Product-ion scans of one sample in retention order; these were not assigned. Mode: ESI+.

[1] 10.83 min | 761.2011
184.0761 : 30,
197.1338 : 19,
208.0517 : 21,
217.1985 : 18,
239.0916 : 25,
283.1525 : 24,
299.0612 : 60,
313.2726 : 90,
325.2699 : 18,
335.2603 : 18,
355.0693 : 61,
356.0668 : 50,
357.0645 : 27,
429.0940 : 22,
551.5002 : 100,
552.4868 : 27,
575.4999 : 46,
576.5081 : 23

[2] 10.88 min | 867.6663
189.1525 : 17,
191.0280 : 18,
209.9942 : 17,
273.1697 : 15,
291.1787 : 19,
323.1021 : 15,
344.1573 : 28,
361.1488 : 36,
362.1606 : 100,
363.1599 : 34,
380.1803 : 54,
381.1678 : 27,
409.2739 : 15,
436.2282 : 22,
511.2809 : 16,
592.2545 : 25,
593.2735 : 47,
865.5720 : 19

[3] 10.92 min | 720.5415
191.1316 : 5,
278.1339 : 5,
357.0630 : 5,
372.2513 : 5,
390.2890 : 5,
423.3655 : 6,
436.2722 : 10,
452.2916 : 6,
454.2766 : 7,
496.2881 : 19,
497.2949 : 8,
548.3886 : 17,
579.3703 : 7,
607.3885 : 5,
608.4120 : 60,
609.4182 : 23,
717.4490 : 7,
720.5363 : 100

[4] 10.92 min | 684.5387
193.0557 : 7,
195.0644 : 17,
208.0293 : 9,
211.0609 : 8,
212.0620 : 6,
221.0444 : 52,
222.0482 : 15,
223.0623 : 11,
239.0546 : 100,
240.0591 : 18,
241.0687 : 7,
279.1576 : 8,
280.2567 : 8,
295.1161 : 20,
313.1255 : 8,
340.2002 : 6,
552.3348 : 15,
652.6874 : 6

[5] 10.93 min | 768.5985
195.0028 : 100,
211.0814 : 15,
249.0775 : 16,
284.1499 : 17,
312.1466 : 20,
325.2744 : 17,
350.1950 : 39,
396.2852 : 25,
424.2704 : 55,
425.2821 : 19,
442.2859 : 18,
480.3279 : 50,
554.4094 : 32,
575.5000 : 74,
576.4956 : 32,
577.5127 : 22,
578.5236 : 18,
684.5365 : 34

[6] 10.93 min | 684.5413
193.0548 : 5,
195.0634 : 27,
211.0580 : 8,
220.1253 : 6,
221.0453 : 42,
223.0637 : 8,
239.0543 : 100,
240.0635 : 25,
241.0692 : 13,
277.1067 : 8,
285.1262 : 7,
295.1175 : 14,
313.1304 : 24,
341.0120 : 7,
352.9307 : 6,
426.3236 : 6,
552.3228 : 8,
609.3963 : 7

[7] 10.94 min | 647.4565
195.0149 : 5,
224.1754 : 6,
226.0905 : 5,
236.0524 : 5,
259.1540 : 5,
303.1944 : 6,
311.2965 : 4,
345.1701 : 4,
347.1739 : 17,
385.2185 : 4,
441.2916 : 9,
442.2916 : 12,
480.4542 : 5,
585.5541 : 5,
591.3981 : 5,
628.4302 : 6,
644.5846 : 5,
647.4629 : 100

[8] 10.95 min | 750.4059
183.0583 : 2,
264.0355 : 2,
299.1319 : 3,
317.1328 : 3,
408.3107 : 8,
423.3611 : 3,
543.3599 : 3,
563.5042 : 3,
576.5085 : 2,
577.5189 : 5,
578.5226 : 2,
638.6326 : 2,
693.3456 : 3,
709.3792 : 100,
710.3822 : 44,
711.3783 : 49,
712.3793 : 16,
748.6639 : 2

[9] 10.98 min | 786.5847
176.0813 : 6,
177.1643 : 5,
202.0899 : 5,
239.0907 : 5,
246.1465 : 8,
249.0721 : 5,
253.1231 : 5,
279.0854 : 8,
281.0998 : 7,
309.1452 : 5,
319.1313 : 5,
320.1451 : 5,
375.2877 : 5,
394.1819 : 5,
421.2517 : 6,
674.4705 : 7,
784.5840 : 7,
786.5881 : 100

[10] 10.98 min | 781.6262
184.0773 : 19,
187.0708 : 8,
218.1514 : 9,
244.1353 : 12,
246.1488 : 29,
271.2048 : 7,
290.1403 : 31,
292.1530 : 9,
298.0898 : 7,
316.1169 : 34,
318.1279 : 18,
334.1316 : 20,
336.1434 : 100,
337.1490 : 8,
354.1621 : 9,
392.2040 : 12,
778.5965 : 8,
779.6362 : 7

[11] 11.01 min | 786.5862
184.0737 : 6,
197.1135 : 3,
217.1267 : 3,
237.1387 : 3,
279.0862 : 4,
281.1025 : 6,
291.1544 : 3,
292.1416 : 6,
293.2165 : 3,
316.2066 : 3,
336.1387 : 6,
337.1442 : 5,
369.2211 : 3,
477.3370 : 3,
674.4595 : 6,
675.4587 : 3,
784.5690 : 17,
786.5824 : 100

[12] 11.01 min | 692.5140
181.8474 : 5,
247.1231 : 3,
249.2584 : 3,
266.2675 : 3,
308.1458 : 4,
367.2073 : 4,
465.2436 : 8,
467.2459 : 8,
575.5025 : 15,
577.3685 : 11,
578.3680 : 9,
579.3831 : 22,
580.3921 : 12,
581.3923 : 3,
635.4567 : 3,
689.4927 : 38,
690.5031 : 32,
692.5147 : 100

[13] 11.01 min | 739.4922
251.1339 : 7,
252.1170 : 6,
258.2324 : 7,
306.2916 : 8,
391.2651 : 23,
392.2654 : 11,
409.2744 : 7,
410.2686 : 7,
521.3846 : 6,
522.4075 : 9,
549.4830 : 23,
550.4865 : 10,
551.5013 : 19,
552.5022 : 12,
568.4238 : 6,
600.5134 : 6,
736.8391 : 6,
739.4944 : 100

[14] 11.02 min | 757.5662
256.2128 : 4,
283.1911 : 5,
299.0620 : 4,
299.1016 : 4,
313.1880 : 4,
431.2494 : 3,
439.3570 : 3,
450.2650 : 4,
464.3955 : 4,
585.5068 : 4,
643.4843 : 4,
645.4405 : 5,
646.4501 : 7,
706.7023 : 3,
713.3774 : 7,
716.9987 : 4,
742.6068 : 4,
757.5657 : 100

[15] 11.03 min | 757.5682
184.0757 : 11,
251.1620 : 4,
403.2481 : 3,
411.3584 : 3,
425.3346 : 4,
473.4391 : 3,
515.3751 : 4,
516.3785 : 5,
524.3491 : 3,
588.4924 : 4,
596.5195 : 4,
615.5457 : 4,
645.4519 : 10,
693.4981 : 3,
695.3420 : 3,
711.3705 : 3,
753.5115 : 3,
757.5657 : 100

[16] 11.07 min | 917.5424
357.0543 : 32,
507.1899 : 26,
589.2418 : 100,
590.2505 : 42,
595.2778 : 28,
606.2794 : 25,
609.2546 : 35,
621.2918 : 26,
623.2435 : 26,
641.2397 : 36,
657.5690 : 24,
675.2757 : 36,
806.2908 : 35,
900.5377 : 26,
901.5319 : 24,
914.6718 : 25,
915.5485 : 34,
917.5463 : 40

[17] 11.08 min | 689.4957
167.9912 : 2,
177.0912 : 2,
189.1635 : 2,
195.0655 : 8,
197.0774 : 5,
221.0413 : 2,
223.0596 : 7,
224.0684 : 2,
241.0696 : 24,
242.0644 : 2,
459.3172 : 2,
465.2443 : 6,
466.2426 : 3,
577.3715 : 18,
578.3716 : 7,
579.3827 : 9,
647.8630 : 2,
689.4942 : 100

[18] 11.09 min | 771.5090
195.0028 : 100,
215.0222 : 13,
249.1933 : 14,
266.1363 : 14,
281.1006 : 16,
281.1744 : 14,
326.3010 : 13,
350.1874 : 16,
355.0652 : 19,
368.2086 : 29,
424.2729 : 38,
425.2793 : 20,
442.2814 : 16,
443.2763 : 26,
480.3468 : 17,
526.4171 : 28,
575.5023 : 16,
576.5125 : 44

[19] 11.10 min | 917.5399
473.1897 : 14,
487.2200 : 16,
529.2238 : 36,
534.2495 : 16,
543.2188 : 17,
563.2622 : 15,
567.3255 : 18,
589.2452 : 100,
590.2488 : 26,
591.2670 : 23,
639.2786 : 14,
641.2263 : 18,
641.2545 : 16,
675.2805 : 61,
676.2856 : 43,
803.5903 : 14,
841.5327 : 22,
897.7117 : 14

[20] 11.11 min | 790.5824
198.9749 : 17,
216.9832 : 7,
351.2263 : 7,
380.1790 : 10,
490.3614 : 8,
578.2170 : 7,
603.4576 : 7,
613.4001 : 7,
678.4417 : 8,
678.4771 : 7,
689.5825 : 8,
741.6934 : 7,
754.5806 : 9,
786.5686 : 11,
787.5783 : 30,
788.5945 : 12,
788.8121 : 8,
790.5747 : 100

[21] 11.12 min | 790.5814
184.0945 : 10,
198.9757 : 16,
211.0686 : 9,
287.1322 : 7,
305.1943 : 9,
313.2723 : 14,
359.0380 : 9,
439.2171 : 12,
619.3873 : 8,
648.9491 : 8,
678.4261 : 8,
678.4976 : 10,
707.9684 : 7,
733.4850 : 11,
786.5834 : 24,
787.5881 : 33,
788.5931 : 16,
790.5755 : 100

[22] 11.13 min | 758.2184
195.0012 : 17,
226.0414 : 14,
239.0994 : 30,
288.1181 : 14,
299.0637 : 100,
355.0679 : 28,
355.2351 : 15,
356.0678 : 37,
359.0295 : 49,
360.0244 : 38,
362.1869 : 15,
415.0349 : 16,
475.0180 : 19,
503.1044 : 42,
565.5140 : 18,
599.5027 : 21,
621.4076 : 15,
755.5916 : 15

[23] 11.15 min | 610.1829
221.0844 : 42,
239.0939 : 65,
267.0033 : 23,
268.9984 : 16,
281.0513 : 17,
283.0336 : 19,
285.0091 : 63,
299.0615 : 47,
300.0651 : 31,
301.0551 : 30,
303.0362 : 22,
304.0181 : 16,
355.0690 : 100,
356.0708 : 35,
357.0698 : 19,
400.9780 : 20,
415.0313 : 17,
418.9974 : 35

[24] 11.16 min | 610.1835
221.0873 : 8,
239.0950 : 33,
266.9999 : 15,
268.9785 : 9,
281.0517 : 20,
285.0097 : 40,
286.0116 : 9,
299.0619 : 37,
300.0645 : 14,
303.0176 : 9,
344.9765 : 10,
355.0693 : 100,
356.0690 : 29,
357.0688 : 19,
373.0807 : 8,
400.9842 : 16,
415.0371 : 10,
418.9911 : 21

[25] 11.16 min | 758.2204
221.0856 : 18,
225.0440 : 18,
239.0957 : 21,
281.0520 : 24,
282.0513 : 9,
285.0053 : 9,
299.0596 : 100,
300.0664 : 19,
301.0624 : 10,
341.0179 : 33,
355.0676 : 24,
359.0270 : 42,
360.0347 : 12,
361.0298 : 14,
415.0378 : 42,
416.0367 : 19,
417.0365 : 13,
429.0876 : 26

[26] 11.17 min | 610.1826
221.0833 : 18,
239.0945 : 47,
267.0005 : 17,
281.0517 : 16,
285.0097 : 46,
286.0096 : 11,
299.0610 : 58,
300.0621 : 17,
303.0190 : 12,
344.9768 : 11,
355.0697 : 100,
356.0684 : 30,
357.0697 : 19,
373.0822 : 11,
400.9838 : 19,
415.0385 : 9,
418.9925 : 26,
419.9969 : 9

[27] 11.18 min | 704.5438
225.0412 : 27,
235.1414 : 25,
286.1434 : 58,
287.1455 : 43,
304.1526 : 90,
322.1626 : 100,
323.1673 : 37,
350.1607 : 60,
356.0699 : 25,
434.2939 : 56,
435.3019 : 58,
462.2849 : 90,
546.4451 : 37,
574.4198 : 24,
580.3694 : 25,
592.4198 : 37,
593.4014 : 22,
704.5533 : 61

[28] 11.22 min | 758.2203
221.0828 : 11,
225.0417 : 23,
239.0956 : 32,
281.0511 : 31,
299.0619 : 100,
300.0624 : 26,
301.0587 : 9,
341.0174 : 22,
344.9758 : 9,
355.0693 : 41,
356.0687 : 12,
359.0274 : 57,
360.0268 : 18,
415.0357 : 55,
416.0348 : 15,
417.0330 : 8,
429.0877 : 19,
430.0877 : 12

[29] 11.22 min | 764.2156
239.0929 : 25,
299.0609 : 100,
301.0615 : 61,
355.0703 : 28,
359.0292 : 32,
360.0296 : 25,
361.0254 : 34,
417.0358 : 30,
418.0333 : 23,
430.0804 : 24,
431.0933 : 68,
432.0840 : 25,
503.1094 : 25,
504.1075 : 31,
505.1042 : 61,
506.1017 : 37,
507.0981 : 28,
575.4987 : 56

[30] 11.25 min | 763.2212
225.0418 : 52,
281.0519 : 41,
282.0531 : 42,
299.0593 : 97,
300.0630 : 76,
301.0627 : 100,
341.0193 : 49,
355.0697 : 44,
356.0731 : 37,
359.0260 : 98,
360.0264 : 41,
361.0256 : 33,
362.0269 : 28,
415.0369 : 29,
416.0361 : 57,
417.0331 : 72,
431.0844 : 39,
575.5042 : 84

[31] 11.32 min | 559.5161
225.0604 : 9,
283.2612 : 3,
317.1561 : 6,
377.2532 : 10,
396.2078 : 9,
425.0275 : 7,
486.4779 : 6,
559.5219 : 100

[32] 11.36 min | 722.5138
439.2065 : 9,
440.2069 : 3,
495.2652 : 65,
496.2699 : 19,
497.2659 : 6,
551.3284 : 100,
552.3315 : 41,
553.3339 : 9,
607.3912 : 85,
608.3934 : 37,
609.3906 : 8,
647.4400 : 2,
663.4445 : 23,
663.5152 : 2,
664.4614 : 8,
665.4551 : 4,
685.4346 : 55,
686.4352 : 2

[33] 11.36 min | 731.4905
495.1876 : 15,
495.2601 : 35,
517.2633 : 12,
551.3293 : 43,
552.3237 : 16,
563.4719 : 16,
589.5060 : 11,
607.3873 : 56,
608.3885 : 18,
647.4301 : 30,
665.3246 : 13,
685.4167 : 17,
686.4438 : 85,
687.4481 : 100,
688.4392 : 46,
691.4052 : 12,
691.9117 : 17,
703.3572 : 13

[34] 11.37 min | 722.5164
439.1995 : 7,
440.2020 : 3,
495.2635 : 68,
496.2675 : 15,
551.3271 : 100,
552.3318 : 31,
553.3311 : 8,
607.3896 : 77,
608.3912 : 34,
609.3928 : 8,
663.4527 : 20,
664.4510 : 11,
685.4352 : 50,
686.4341 : 5

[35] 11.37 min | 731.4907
376.9648 : 11,
495.2588 : 11,
535.3113 : 12,
551.3311 : 29,
607.3810 : 29,
647.4218 : 23,
663.4384 : 11,
664.3204 : 17,
686.4344 : 73,
687.4487 : 100,
687.4975 : 11,
688.4450 : 17,
691.9041 : 11,
692.9125 : 11,
701.4178 : 17,
720.3720 : 11,
721.3799 : 13,
722.3824 : 11

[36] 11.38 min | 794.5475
237.0782 : 10,
238.0733 : 11,
422.3082 : 11,
440.2130 : 10,
495.2601 : 57,
551.3235 : 83,
552.3271 : 50,
553.3285 : 19,
607.3857 : 100,
608.3907 : 18,
609.3970 : 10,
663.2815 : 10,
663.4473 : 64,
664.4537 : 43,
757.3766 : 20,
758.3486 : 10,
791.6489 : 20,
792.5449 : 14

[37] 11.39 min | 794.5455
233.1717 : 12,
277.1123 : 14,
299.2541 : 13,
327.0731 : 12,
495.2660 : 36,
496.2645 : 27,
551.3294 : 100,
551.5858 : 14,
552.3286 : 70,
607.3896 : 97,
608.3976 : 61,
609.3900 : 20,
610.4158 : 11,
663.4563 : 65,
664.4476 : 14,
773.3687 : 16,
775.3509 : 11,
791.4719 : 12

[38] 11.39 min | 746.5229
195.0030 : 25,
196.0053 : 10,
313.2803 : 8,
355.0748 : 8,
363.1764 : 7,
496.2784 : 9,
505.3316 : 7,
549.5001 : 10,
551.3330 : 24,
552.3328 : 10,
607.3857 : 23,
608.4018 : 7,
609.4028 : 12,
663.4649 : 10,
664.4479 : 10,
685.4305 : 100,
686.4381 : 40,
687.4478 : 24

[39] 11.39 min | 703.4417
223.0638 : 27,
285.0172 : 21,
288.0038 : 14,
300.0578 : 17,
304.1543 : 15,
355.0703 : 21,
357.0742 : 46,
423.0472 : 21,
453.2381 : 15,
462.2787 : 16,
551.3282 : 28,
647.5703 : 18,
667.3170 : 17,
685.4422 : 100,
686.4385 : 54,
687.4547 : 16,
701.3992 : 24,
701.5851 : 17

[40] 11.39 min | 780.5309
184.0715 : 21,
223.0616 : 13,
355.0650 : 13,
371.0964 : 11,
423.3485 : 12,
429.0929 : 13,
495.2639 : 34,
500.1238 : 9,
551.3231 : 55,
552.3386 : 36,
598.4807 : 11,
607.3906 : 100,
608.3977 : 39,
609.4024 : 28,
610.4243 : 12,
663.4640 : 37,
663.6761 : 11,
695.0215 : 9

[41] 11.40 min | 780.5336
184.0703 : 19,
263.1783 : 11,
291.1965 : 10,
299.0741 : 10,
355.0579 : 10,
357.1105 : 11,
378.2553 : 11,
495.2592 : 43,
496.2756 : 10,
515.1559 : 10,
551.3240 : 100,
552.3241 : 21,
607.3914 : 75,
608.3970 : 13,
609.3801 : 12,
663.4561 : 54,
664.4444 : 11,
776.6818 : 9

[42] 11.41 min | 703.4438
216.1095 : 15,
224.0686 : 19,
225.0735 : 13,
227.1388 : 12,
297.1133 : 16,
341.0247 : 29,
355.0732 : 16,
357.0596 : 14,
359.0392 : 20,
381.2302 : 11,
443.2933 : 12,
489.0569 : 12,
551.3159 : 14,
607.4273 : 14,
685.4365 : 100,
685.5031 : 15,
686.4348 : 42,
687.4599 : 20

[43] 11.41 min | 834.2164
173.0830 : 10,
223.0608 : 29,
281.0504 : 26,
286.0137 : 10,
287.0051 : 12,
297.0849 : 13,
299.0564 : 48,
302.0600 : 11,
341.0143 : 10,
355.0699 : 100,
356.0716 : 31,
359.0263 : 37,
360.0432 : 16,
371.1003 : 14,
373.0771 : 11,
415.0296 : 10,
430.0987 : 19,
685.4456 : 12

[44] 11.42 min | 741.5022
203.1775 : 27,
223.2085 : 13,
259.2331 : 20,
259.2624 : 15,
335.1483 : 13,
351.3118 : 13,
379.3050 : 14,
503.2623 : 13,
540.0049 : 17,
551.3259 : 14,
551.4999 : 63,
661.4850 : 16,
685.4417 : 44,
686.4366 : 23,
696.6975 : 14,
733.9825 : 16,
739.5142 : 18,
741.5049 : 100

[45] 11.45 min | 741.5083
195.0058 : 46,
281.2325 : 13,
298.1256 : 15,
334.1334 : 12,
495.2641 : 13,
497.2758 : 13,
503.3016 : 12,
549.0233 : 14,
549.4807 : 36,
551.4980 : 16,
552.5040 : 24,
601.4909 : 13,
653.3096 : 15,
685.4353 : 49,
686.4484 : 22,
687.4340 : 16,
739.6923 : 17,
741.5043 : 100

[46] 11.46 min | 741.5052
195.0046 : 13,
295.1160 : 6,
308.1456 : 6,
308.6975 : 6,
419.2407 : 5,
551.4996 : 17,
582.5304 : 5,
587.4007 : 9,
599.4921 : 8,
600.5068 : 5,
609.4210 : 5,
613.4246 : 5,
654.3792 : 5,
685.4365 : 22,
686.4199 : 9,
737.4893 : 5,
739.5493 : 7,
741.5069 : 100

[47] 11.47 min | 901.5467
549.2372 : 19,
551.2430 : 20,
562.2577 : 14,
563.2309 : 62,
564.2213 : 43,
565.2526 : 16,
591.2653 : 27,
592.2695 : 23,
608.2534 : 15,
609.2667 : 19,
621.2853 : 15,
622.2637 : 29,
623.2525 : 100,
624.2505 : 63,
625.2541 : 45,
626.2667 : 16,
885.5419 : 33,
901.5390 : 97

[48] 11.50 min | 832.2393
226.0435 : 15,
239.0929 : 23,
240.0998 : 10,
281.0474 : 27,
285.0109 : 19,
299.0634 : 41,
300.0606 : 37,
301.0622 : 10,
341.0229 : 10,
355.0696 : 100,
356.0678 : 29,
357.0695 : 16,
359.0273 : 19,
374.0844 : 10,
401.9816 : 10,
415.0348 : 48,
418.9934 : 14,
475.0025 : 11

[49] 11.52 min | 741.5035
195.0020 : 31,
220.1288 : 14,
259.2305 : 9,
261.2189 : 9,
303.0156 : 9,
314.1699 : 9,
389.2011 : 11,
391.2734 : 8,
503.2830 : 8,
549.5283 : 11,
551.5141 : 19,
573.4890 : 6,
599.4915 : 7,
686.4368 : 8,
687.4419 : 14,
738.5212 : 7,
739.6165 : 8,
741.5050 : 100

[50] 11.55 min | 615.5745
202.9899 : 9,
269.0772 : 12,
347.2908 : 13,
394.4151 : 23,
444.9500 : 9,
491.4757 : 5,
513.3469 : 8,
539.2382 : 16,
555.4225 : 10,
556.4346 : 6,
559.4941 : 12,
560.5093 : 16,
565.1717 : 8,
597.4232 : 16,
612.3241 : 13,
613.5477 : 11,
613.6315 : 12,
615.5765 : 100

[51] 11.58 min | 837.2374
221.0869 : 18,
239.0958 : 78,
240.0975 : 35,
241.0902 : 23,
281.0501 : 20,
282.0535 : 27,
283.0444 : 22,
299.0626 : 82,
300.0601 : 45,
301.0576 : 18,
355.0705 : 82,
356.0685 : 93,
357.0670 : 100,
359.0310 : 27,
361.0292 : 22,
415.0322 : 26,
416.0398 : 19,
417.0401 : 32

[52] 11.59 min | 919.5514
507.2645 : 25,
536.2696 : 20,
564.2538 : 36,
578.2931 : 66,
579.2914 : 37,
591.2658 : 55,
604.2784 : 23,
605.2704 : 21,
607.2592 : 28,
622.2800 : 51,
623.2868 : 32,
639.2874 : 35,
651.2679 : 22,
652.2922 : 20,
901.5461 : 48,
902.5477 : 67,
917.5882 : 34,
919.5458 : 100

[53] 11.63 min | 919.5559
487.2162 : 23,
507.2727 : 52,
534.2465 : 31,
546.2590 : 30,
576.2713 : 38,
578.2786 : 100,
591.2605 : 49,
593.2462 : 25,
604.2643 : 40,
622.2783 : 44,
623.2780 : 46,
642.3021 : 23,
668.5987 : 23,
771.5016 : 23,
813.3511 : 26,
901.5374 : 34,
902.5363 : 51,
919.5643 : 96

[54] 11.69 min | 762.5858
209.1514 : 22,
278.1318 : 23,
306.1302 : 22,
380.2008 : 32,
380.2280 : 19,
518.4830 : 23,
575.5040 : 28,
606.4713 : 23,
607.4813 : 21,
630.4915 : 22,
650.4529 : 38,
650.4861 : 24,
651.4639 : 44,
706.6273 : 100,
707.1838 : 29,
707.6351 : 35,
738.5119 : 20,
759.5602 : 28

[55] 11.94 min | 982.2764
223.0574 : 28,
225.0450 : 22,
239.0969 : 49,
281.0554 : 20,
283.0464 : 15,
299.0596 : 36,
300.0620 : 28,
301.0620 : 18,
341.0157 : 27,
342.0244 : 24,
355.0679 : 100,
357.0717 : 24,
359.0271 : 40,
360.0261 : 19,
401.1713 : 18,
430.0899 : 22,
431.0976 : 25,
490.0722 : 15

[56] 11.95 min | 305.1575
188.1417 : 10,
206.1061 : 13,
211.8776 : 5,
221.1834 : 11,
303.1350 : 5,
305.1596 : 100

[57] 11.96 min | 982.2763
221.0780 : 26,
225.0448 : 21,
239.0939 : 36,
240.0927 : 21,
281.0526 : 53,
299.0626 : 100,
300.0636 : 18,
301.0645 : 28,
341.0114 : 22,
355.0660 : 96,
359.0314 : 52,
400.9950 : 20,
417.0293 : 24,
418.9837 : 30,
429.0866 : 65,
431.0870 : 45,
476.0082 : 16,
489.0497 : 23

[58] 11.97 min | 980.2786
225.0439 : 35,
239.1001 : 33,
281.0508 : 48,
299.0606 : 60,
300.0641 : 24,
301.0650 : 24,
313.1078 : 21,
355.0690 : 67,
356.0735 : 36,
359.0239 : 50,
360.0363 : 21,
415.0306 : 41,
429.0870 : 100,
430.0823 : 21,
431.0787 : 20,
489.0507 : 17,
503.1018 : 19,
504.0981 : 28

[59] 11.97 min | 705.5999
271.1242 : 11,
281.0517 : 12,
282.0563 : 15,
285.0076 : 14,
301.0646 : 13,
344.0450 : 13,
355.0825 : 17,
357.0617 : 15,
358.0663 : 19,
452.2759 : 12,
579.3597 : 11,
590.4885 : 17,
606.4100 : 16,
612.4113 : 20,
621.4191 : 12,
641.4982 : 15,
641.5294 : 17,
705.5997 : 100

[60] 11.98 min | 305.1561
173.1311 : 12,
288.1584 : 9,
303.1555 : 11,
305.1553 : 100

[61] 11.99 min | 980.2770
221.0874 : 36,
225.0466 : 53,
239.0949 : 47,
295.1076 : 21,
299.0586 : 49,
300.0654 : 25,
341.0084 : 26,
355.0705 : 100,
356.0627 : 31,
357.0688 : 29,
359.0274 : 48,
415.0383 : 65,
417.0699 : 21,
418.9926 : 26,
429.0876 : 84,
430.0813 : 42,
503.1108 : 34,
505.0960 : 39

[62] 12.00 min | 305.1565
265.1590 : 15,
305.1564 : 100

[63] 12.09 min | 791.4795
198.9741 : 30,
216.9835 : 3,
217.9816 : 1,
234.1895 : 1,
295.1187 : 1,
313.2116 : 4,
315.2279 : 2,
353.2976 : 1,
449.1963 : 2,
450.2048 : 2,
501.2581 : 2,
523.2411 : 4,
524.2333 : 2,
557.0430 : 1,
717.4604 : 1,
789.4565 : 5,
789.6271 : 2,
791.4780 : 100

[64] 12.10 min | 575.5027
213.0056 : 21,
233.2358 : 9,
234.2323 : 10,
293.0246 : 13,
323.8519 : 10,
435.2291 : 10,
452.9950 : 7,
546.5962 : 11,
558.4897 : 5,
573.3522 : 6,
573.4867 : 14,
573.5279 : 11,
575.5012 : 100

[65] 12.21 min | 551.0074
207.0173 : 59,
223.0089 : 66,
290.9219 : 64,
326.0739 : 67,
341.2412 : 83,
355.8045 : 72,
375.8488 : 67,
409.9468 : 86,
424.0479 : 91,
431.7068 : 59,
437.7336 : 65,
441.4709 : 69,
450.4798 : 78,
450.9748 : 100,
481.5091 : 63,
490.1690 : 79,
499.7972 : 72,
517.1796 : 64

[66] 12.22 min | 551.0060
221.0141 : 70,
256.9245 : 80,
282.2830 : 69,
326.1679 : 70,
362.8391 : 80,
433.0634 : 80,
436.4944 : 74,
441.9659 : 80,
445.0757 : 90,
446.7524 : 80,
450.4673 : 100,
464.6804 : 76,
482.4693 : 86,
513.8638 : 74,
522.7610 : 67,
529.4750 : 67,
535.2343 : 80,
547.5054 : 75

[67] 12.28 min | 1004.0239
218.9119 : 21,
230.8916 : 16,
244.9209 : 17,
258.9827 : 15,
266.9171 : 17,
288.9136 : 16,
356.9104 : 16,
387.1174 : 16,
454.2068 : 20,
562.1940 : 15,
601.1337 : 15,
709.6339 : 23,
742.7601 : 17,
805.3365 : 20,
830.7545 : 26,
875.8522 : 28,
943.9849 : 100,
944.2051 : 16

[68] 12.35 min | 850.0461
230.9104 : 8,
248.9040 : 15,
284.9175 : 6,
400.9850 : 7,
405.1992 : 7,
420.8024 : 7,
562.2448 : 7,
640.2030 : 7,
671.5406 : 6,
676.6097 : 7,
699.1304 : 9,
707.8938 : 7,
732.9986 : 10,
788.6545 : 7,
806.1119 : 7,
808.0080 : 100,
808.9962 : 24,
848.0226 : 7

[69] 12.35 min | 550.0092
298.9659 : 71,
338.8236 : 59,
415.7458 : 71,
423.7773 : 71,
424.0833 : 59,
424.4665 : 100,
430.1964 : 65,
430.7376 : 82,
433.2404 : 66,
436.8063 : 77,
437.7343 : 71,
440.2510 : 63,
441.4767 : 57,
441.4993 : 76,
473.9810 : 64,
506.7273 : 75,
516.1760 : 75,
524.1901 : 61

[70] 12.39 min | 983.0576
234.9734 : 5,
292.9593 : 6,
306.8852 : 5,
346.8733 : 5,
355.0760 : 6,
396.8727 : 6,
410.9547 : 7,
440.5338 : 7,
700.9246 : 5,
726.6567 : 9,
745.8543 : 7,
761.9314 : 7,
789.2173 : 10,
804.6982 : 6,
810.0305 : 8,
922.0096 : 100,
923.0023 : 11,
943.9688 : 5

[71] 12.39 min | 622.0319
208.9691 : 22,
213.1241 : 22,
281.0558 : 17,
310.7566 : 19,
407.7808 : 19,
428.7686 : 34,
436.0964 : 24,
456.1518 : 17,
477.7011 : 21,
489.3190 : 17,
491.6599 : 17,
506.0745 : 22,
531.7571 : 18,
539.9963 : 18,
540.0818 : 19,
558.0162 : 34,
591.1745 : 21,
622.0259 : 100

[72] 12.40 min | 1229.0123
210.9691 : 15,
220.9983 : 10,
312.9278 : 11,
344.9398 : 10,
417.0951 : 14,
478.8747 : 8,
486.7443 : 8,
710.6409 : 8,
854.5215 : 12,
894.5211 : 8,
921.9980 : 21,
968.9293 : 21,
999.1470 : 10,
1008.1807 : 21,
1022.0483 : 8,
1100.6986 : 8,
1140.3092 : 17,
1229.0054 : 100

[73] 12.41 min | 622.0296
313.0000 : 16,
325.8427 : 15,
355.2005 : 10,
370.4483 : 12,
446.1556 : 11,
448.7785 : 12,
452.1078 : 16,
470.2537 : 20,
475.2972 : 14,
477.4199 : 14,
497.7819 : 9,
518.6208 : 10,
522.2711 : 16,
523.5712 : 14,
540.0030 : 53,
553.6689 : 9,
558.8792 : 12,
622.0231 : 100

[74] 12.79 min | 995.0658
183.0167 : 10,
438.8781 : 20,
509.1056 : 10,
598.9724 : 11,
643.6860 : 8,
665.6498 : 8,
670.7201 : 11,
776.8451 : 12,
780.8083 : 13,
784.9632 : 10,
790.9207 : 8,
793.9225 : 11,
824.5685 : 9,
839.9257 : 9,
922.0058 : 100,
923.0184 : 37,
923.0952 : 9,
924.0319 : 9

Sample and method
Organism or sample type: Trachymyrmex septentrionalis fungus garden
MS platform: maXis
Material: fungus garden
Method: C18 reversed phase, ESI, maXis Q-TOF
Extract: dichloromethane/methanol
Dataset: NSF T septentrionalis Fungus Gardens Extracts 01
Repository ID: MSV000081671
